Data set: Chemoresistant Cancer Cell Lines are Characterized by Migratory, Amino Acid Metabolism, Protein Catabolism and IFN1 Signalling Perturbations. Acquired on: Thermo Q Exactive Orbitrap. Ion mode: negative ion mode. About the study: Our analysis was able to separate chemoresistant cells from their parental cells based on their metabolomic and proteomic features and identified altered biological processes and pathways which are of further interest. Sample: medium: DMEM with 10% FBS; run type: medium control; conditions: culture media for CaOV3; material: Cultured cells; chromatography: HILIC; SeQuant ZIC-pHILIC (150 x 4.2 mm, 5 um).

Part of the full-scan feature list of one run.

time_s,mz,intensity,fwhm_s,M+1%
426,173.045,5.4e5,6,-
426,182.012,4.0e5,7,-
426,337.086,3.8e5,8,-
426,242.012,3.2e5,16,-
427,283.853,1.0e6,5,-
427,144.066,7.9e5,10,-
427,281.856,7.5e5,5,-
427,372.786,5.4e5,5,-
427,367.729,4.5e5,95,-
427,705.158,4.5e5,7,-
427,123.897,2.6e5,37,-
427,192.923,8.3e5,5,-
427,475.630,3.4e5,73,-
431,392.662,4.0e5,6,-
431,261.780,2.7e5,26,-
432,216.795,2.6e6,67,-
432,321.696,6.9e5,26,-
432,257.785,2.9e5,31,-
433,325.691,3.9e5,17,-
433,205.800,2.6e5,5,-
433,164.928,2.6e5,11,-
436,176.867,5.7e5,32,-
436,312.695,3.5e5,17,-
437,412.626,3.1e5,15,-
437,323.693,6.3e5,80,-
437,312.699,2.9e5,13,-
438,259.782,4.4e5,27,-
438,189.068,3.9e5,10,-
438,314.694,3.0e5,21,-
438,311.736,2.7e5,38,-
440,196.832,5.6e5,31,-
440,178.866,5.5e5,34,-
441,577.327,2.6e5,17,-
442,194.834,4.3e5,32,-
444,87.045,5.1e5,22,-
444,198.829,2.7e5,37,-
446,410.628,2.7e5,57,-
447,386.698,6.7e5,138,-
447,294.799,3.6e5,11,-
447,169.098,3.6e5,27,-
448,178.018,1.5e6,14,-
448,205.816,3.1e5,11,-
450,389.691,1.4e6,149,-
450,138.056,5.6e5,15,-
450,147.066,5.6e5,17,-
450,307.725,3.1e5,33,-
451,224.801,3.0e5,135,-
452,205.848,4.5e5,13,-
452,141.920,2.8e5,34,-
455,267.090,5.9e5,13,-
456,133.041,3.0e5,18,-
457,137.035,4.2e5,17,-
458,294.730,3.3e5,28,-
459,265.965,1.1e6,14,-
459,247.998,8.5e5,15,-
459,85.029,3.1e5,15,-
459,319.698,2.8e5,44,-
463,267.962,7.8e5,15,-
463,150.056,6.5e5,13,-
463,249.996,3.8e5,14,-
464,177.022,1.4e6,15,-
464,615.390,3.3e5,23,-
465,144.030,4.2e5,17,-
465,213.011,3.6e5,9,-
465,176.056,3.5e5,22,-
466,676.392,6.0e5,19,37
466,559.565,2.8e5,40,-
467,178.046,3.6e5,16,-
467,613.387,2.5e6,26,38
467,305.926,1.0e6,15,-
467,647.388,2.7e5,29,-
468,228.033,8.7e5,13,-
468,204.033,6.8e5,15,-
468,886.531,6.4e5,17,-
468,662.367,3.6e5,25,-
469,111.020,6.7e5,12,-
469,560.136,5.7e5,11,-
470,675.388,1.1e6,25,-
470,307.924,7.0e5,18,-
470,382.701,4.0e5,74,-
470,434.195,2.8e5,18,-
471,384.700,8.3e5,138,-
471,143.035,4.4e5,78,-
472,227.067,5.4e5,13,-
472,436.102,5.0e5,13,-
472,255.088,4.5e5,16,-
473,194.049,2.2e6,20,-
473,427.138,6.0e5,16,-
473,287.960,2.8e5,17,-
473,312.700,2.7e5,25,-
473,259.782,2.6e5,15,-
474,887.534,3.1e5,29,-
475,295.768,1.3e6,175,-
475,661.366,1.0e6,20,-
475,646.384,6.4e5,27,-
475,480.199,4.2e5,14,-
475,294.799,3.6e5,20,-
476,133.991,1.6e6,12,-
477,586.327,4.9e5,9,41
477,203.868,4.5e5,26,-
478,239.094,3.0e5,15,-
479,479.196,1.7e6,19,-
481,585.203,1.0e6,87,-
482,408.123,3.4e5,18,-
482,388.695,3.1e5,45,-
484,164.035,4.3e5,15,-
484,203.558,3.0e5,18,-
487,115.040,6.5e5,25,-
487,210.863,3.7e5,9,-
487,288.156,2.7e5,38,-
488,205.848,4.2e5,17,-
489,204.066,2.3e6,14,13
490,293.770,8.4e5,173,-
490,311.736,2.7e5,19,-
491,196.866,2.6e6,478,-
492,161.045,6.5e5,21,-
493,158.045,3.6e5,19,-
493,162.077,3.0e5,11,-
494,317.999,4.0e5,26,-
497,186.040,5.5e5,12,-
497,281.062,3.8e5,12,-
497,371.218,3.7e5,36,-
498,218.066,2.2e6,13,-
498,190.952,2.6e5,10,-
499,465.180,1.2e6,15,27
500,210.915,3.5e5,8,-
501,111.020,2.7e6,11,-
501,103.040,1.5e6,21,-
501,515.327,9.7e5,73,-
501,208.918,4.8e5,9,-
504,218.563,1.1e6,15,21
504,294.730,3.3e5,9,-
504,292.733,2.7e5,10,-
505,438.133,1.2e6,17,22
505,316.001,5.1e5,37,-
506,205.848,4.0e5,6,-
506,203.818,3.0e5,25,-
507,672.436,4.1e5,14,39
507,181.017,3.2e5,11,-
507,160.061,2.7e5,14,-
507,294.799,3.9e5,17,-
507,586.206,3.2e5,45,-
509,587.200,1.2e6,79,34
510,249.062,3.8e5,9,-
511,205.806,3.3e5,7,-
511,294.719,2.6e5,6,-
512,281.098,8.5e5,14,-
512,437.213,3.5e5,12,-
515,570.212,1.6e6,11,34
515,351.257,1.0e6,58,-
515,307.169,4.8e5,7,-
515,205.795,3.0e5,10,-
516,628.862,5.9e5,16,-
516,562.189,4.4e5,17,-
516,222.096,4.1e5,15,-
516,804.439,3.6e5,6,-
516,280.795,2.7e5,39,-
517,230.138,1.8e6,15,-
517,374.086,2.9e5,20,-
517,405.010,1.4e6,18,-
517,273.124,1.4e6,15,19
517,369.033,8.4e5,18,-
517,153.052,6.7e5,13,-
517,414.097,5.6e5,15,-
517,307.159,5.6e5,11,-
517,307.141,5.4e5,12,-
517,239.076,4.8e5,18,-
517,479.159,4.5e5,17,-
517,504.906,4.5e5,15,-
517,191.019,4.3e5,13,-
517,228.145,3.4e5,5,-
517,228.089,3.2e5,6,-
517,471.835,2.8e5,15,-
517,187.857,2.7e5,13,-
517,222.803,2.7e5,25,-
517,501.957,2.6e5,9,-
518,243.080,1.1e6,16,-
518,188.062,7.2e5,15,-
518,263.098,4.9e5,15,-
518,626.864,4.1e5,13,-
518,239.578,3.0e5,7,-
519,407.007,1.2e6,18,18
519,324.035,9.5e5,16,-
519,537.931,7.5e5,14,-
519,578.362,6.4e5,18,-
519,450.997,4.8e5,15,-
519,541.927,4.1e5,12,-
519,205.800,3.4e5,6,-
519,327.041,2.6e5,13,-
520,117.034,1.3e6,13,-
520,373.083,1.0e6,31,-
520,539.930,8.9e5,15,-
520,137.072,8.3e5,12,-
520,306.104,6.9e5,14,-
520,721.142,5.5e5,13,38
520,371.031,4.5e5,15,-
520,326.034,4.3e5,16,-
520,431.025,3.3e5,13,-
521,307.148,9.4e5,15,-
521,473.631,3.1e5,23,-
521,87.008,2.9e5,21,-
522,276.798,2.7e6,229,-
522,196.072,1.2e6,16,-
522,307.064,4.5e5,8,-
522,630.860,4.2e5,9,-
522,409.004,2.6e5,18,-
523,274.800,2.2e6,180,-
523,278.797,1.4e6,145,-
523,205.866,6.6e5,9,-
523,203.868,6.6e5,7,-
523,473.833,3.7e5,15,-
523,475.831,3.6e5,10,-
523,384.901,3.3e5,19,-
523,175.060,3.0e5,13,-
523,257.994,2.8e5,13,-
523,197.519,2.7e5,12,-
524,803.437,5.6e5,19,34
524,200.002,5.3e5,12,-
524,325.042,4.4e5,19,-
524,725.192,3.5e5,15,-
525,382.903,3.8e5,15,-
525,205.805,3.3e5,7,-
525,203.808,2.6e5,7,-
527,117.055,5.3e5,18,-
527,448.999,5.3e5,25,-
529,585.203,1.0e6,17,32
530,589.199,4.8e5,16,-
530,139.007,2.7e5,47,-
531,144.030,2.8e5,26,-
531,199.028,2.6e5,7,-
532,189.864,1.9e6,183,-
532,588.203,2.8e5,17,-
533,203.067,1.9e6,14,10
534,128.035,6.4e5,22,-
534,127.051,4.1e5,10,-
534,242.012,3.6e5,18,-
535,171.041,1.5e6,14,-
536,302.963,3.4e5,12,-
537,288.108,9.0e5,15,17
537,300.965,4.6e5,11,-
537,205.816,4.5e5,81,-
537,203.818,4.0e5,32,-
537,300.758,1.0e6,179,-
537,194.045,4.9e5,13,-
537,408.701,4.4e5,19,-
537,335.737,3.0e5,19,-
538,326.124,9.8e5,17,-
538,237.838,5.1e5,15,-
538,230.836,4.5e5,17,-
539,144.066,2.1e6,17,-
539,146.908,9.4e5,16,-
539,89.024,8.5e5,136,-
539,246.804,5.1e5,15,-
540,226.840,2.0e6,15,-
540,315.773,1.2e6,15,-
540,244.806,4.7e5,15,-
540,178.866,3.8e5,24,-
540,139.906,3.3e5,15,-
540,143.919,3.0e5,15,-
541,228.838,1.8e6,16,-
541,317.771,1.6e6,15,-
541,319.769,7.9e5,15,-
541,404.705,3.2e5,14,-
542,176.867,4.6e5,25,-
542,235.840,4.4e5,15,-
542,130.051,3.1e5,17,-
543,98.933,2.0e6,31,-
543,137.908,6.8e5,15,-
543,406.703,5.9e5,15,-
543,148.906,4.3e5,15,-
544,305.728,7.9e5,27,-
544,314.694,5.3e5,16,-
544,257.785,4.3e5,15,-
544,392.663,3.8e5,32,-
544,198.829,3.3e5,16,-
544,235.072,3.1e5,13,-
545,159.886,1.4e6,20,-
545,323.693,6.7e5,26,-
545,141.920,6.5e5,14,-
545,312.696,5.0e5,11,-
545,205.806,4.1e5,19,-
545,261.780,3.8e5,15,-
545,294.730,3.6e5,17,-
545,203.808,3.0e5,18,-
545,168.050,3.0e5,82,-
545,316.691,2.7e5,10,-
546,118.897,2.7e6,71,-
546,297.766,8.7e5,164,-
546,194.834,7.2e5,18,-
546,301.732,5.5e5,34,-
546,394.660,4.3e5,25,-
546,325.691,3.7e5,25,-
546,530.453,3.7e5,14,-
546,292.733,2.9e5,32,-
546,296.728,2.7e5,27,-
546,163.882,2.6e5,18,-
547,161.884,1.0e6,21,-
547,259.782,7.0e5,15,-
547,205.812,5.8e5,162,-
547,203.814,5.0e5,65,-
547,528.456,3.5e5,9,-
547,307.726,3.3e5,24,-
547,100.985,6.4e5,173,-
548,94.980,1.3e6,234,-
548,196.832,7.5e5,18,-
548,167.057,3.4e5,69,-
549,332.659,1.2e6,20,-
549,218.793,1.0e6,21,-
549,328.664,4.0e5,21,-
550,334.657,7.0e5,18,-
550,323.106,5.7e5,20,-
550,532.451,3.2e5,9,-
551,205.848,5.2e5,33,-
552,330.662,1.1e6,18,-
553,321.696,7.5e5,27,-
553,412.626,2.6e5,33,-
554,162.040,3.2e5,20,-
555,142.051,1.2e6,15,-
555,185.105,7.4e5,15,-
555,130.014,4.9e5,15,-
555,294.799,4.1e5,29,-
556,216.087,7.4e5,15,-
556,205.798,3.1e5,7,-
556,231.976,2.6e5,18,-
557,618.352,9.1e5,14,32
557,200.984,5.5e5,11,-
557,298.882,3.8e5,12,-
558,209.949,1.4e6,12,-
558,287.032,7.6e5,10,-
559,292.140,1.8e6,25,15
559,211.947,1.1e6,12,-
559,563.310,8.6e5,14,36
559,487.305,6.2e5,10,-
559,300.880,4.8e5,12,-
559,202.982,3.1e5,11,-
559,289.030,3.0e5,10,-
560,89.024,1.5e6,10,-
560,309.846,1.2e6,14,-
560,146.046,9.7e5,11,-
560,311.843,7.2e5,14,-
560,110.975,5.2e5,12,-
560,213.945,2.6e5,12,-
560,203.869,2.6e5,9,-
561,307.848,9.3e5,14,-
561,559.316,5.3e5,15,-
561,144.975,3.8e5,59,-
562,147.066,3.0e5,38,-
563,235.072,4.7e5,14,-
563,205.794,3.2e5,16,-
563,106.981,2.8e5,12,-
565,204.838,8.5e5,156,-
566,222.803,3.5e5,5,-
567,103.040,1.3e6,28,-
567,303.730,8.7e5,22,-
567,299.763,2.7e5,24,-
567,261.780,2.6e5,10,-
567,194.834,4.4e5,10,-
567,530.453,2.7e5,9,-
567,114.056,2.7e5,5,-
568,159.886,1.0e6,31,-
568,528.456,2.8e5,13,-
568,204.830,2.6e5,4,-
569,196.832,4.8e5,11,-
569,314.694,3.7e5,11,-
569,205.858,3.3e5,10,-
570,312.695,3.5e5,6,-
571,203.868,4.9e5,9,-
572,267.065,5.5e5,16,-
572,205.866,5.0e5,13,-
574,146.054,3.2e5,26,-
574,336.654,2.7e5,32,-
575,391.071,4.4e5,13,-
575,203.818,3.0e5,6,-
575,244.065,2.7e5,12,-
576,516.329,3.1e5,21,-
576,616.406,3.1e5,17,-
576,265.965,2.6e5,9,-
577,587.201,1.4e6,23,-
577,408.140,1.4e6,7,18
577,244.004,1.0e6,15,-
577,589.198,5.9e5,24,32
577,246.002,5.1e5,15,-
577,433.139,3.0e5,26,-
577,188.056,1.8e6,16,-
577,243.062,1.8e6,13,-
577,261.970,1.6e6,13,15
577,306.057,8.3e5,11,-
578,740.493,1.5e6,20,42
578,585.203,1.2e6,25,33
578,147.045,6.4e5,13,-
578,197.023,3.4e5,12,-
578,361.866,2.8e5,16,-
578,352.899,2.7e5,13,-
579,160.061,7.0e5,18,-
579,260.989,4.3e5,8,-
579,357.034,3.2e5,9,-
580,355.035,8.1e5,11,-
580,224.023,3.5e5,9,-
581,174.098,2.1e6,15,-
581,258.990,8.6e5,11,-
